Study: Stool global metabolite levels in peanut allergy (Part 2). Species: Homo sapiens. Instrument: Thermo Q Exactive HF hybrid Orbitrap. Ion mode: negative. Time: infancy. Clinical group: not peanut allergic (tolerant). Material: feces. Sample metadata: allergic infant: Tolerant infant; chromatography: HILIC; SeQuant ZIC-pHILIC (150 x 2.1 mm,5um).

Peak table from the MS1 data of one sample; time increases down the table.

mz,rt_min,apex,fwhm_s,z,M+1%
201.1238,4.41,1.5e5,15,-,-
623.2564,4.41,1.0e5,21,2,68
233.1542,4.41,5.4e4,20,-,-
138.0189,4.44,3.3e5,17,-,-
142.0726,4.44,1.2e5,17,-,-
196.0102,4.44,8.4e4,18,-,-
230.0785,4.44,7.6e4,11,-,-
133.0862,4.44,5.6e4,16,-,-
109.0398,4.44,5.3e4,18,-,-
300.3490,4.46,1.7e5,16,-,-
151.0229,4.46,1.5e5,13,-,-
266.1397,4.46,1.1e5,15,-,-
129.0550,4.46,7.9e4,15,-,-
115.0393,4.49,1.6e5,8,-,-
381.2283,4.49,1.6e5,42,-,-
521.2342,4.49,1.0e5,27,-,-
196.4049,4.49,9.4e4,11,-,-
271.6256,4.49,9.2e4,20,-,-
240.0560,4.49,6.2e4,16,-,-
88.0394,4.49,6.1e4,33,-,-
301.1378,4.49,5.5e4,33,-,-
167.0346,4.49,4.8e4,12,-,-
318.0664,4.49,4.7e4,27,-,-
260.1134,4.49,4.3e4,8,-,-
162.9023,4.52,1.2e5,15,-,-
117.0314,4.52,1.1e5,19,-,-
181.5896,4.52,9.3e4,36,-,-
250.1042,4.52,6.6e4,10,-,-
103.9979,4.52,5.8e4,11,-,-
161.0271,4.52,5.0e4,11,-,-
393.1954,4.52,5.0e4,13,-,-
166.0537,4.55,1.9e5,59,-,-
156.5763,4.55,1.5e5,11,-,-
100.8191,4.55,1.4e5,11,-,-
101.3013,4.55,1.2e5,10,-,-
164.8995,4.55,7.3e4,11,-,-
189.0382,4.55,6.4e4,6,-,-
148.9938,4.55,6.2e4,21,-,-
99.0441,4.55,5.9e4,31,-,-
96.9686,4.55,5.9e4,19,-,-
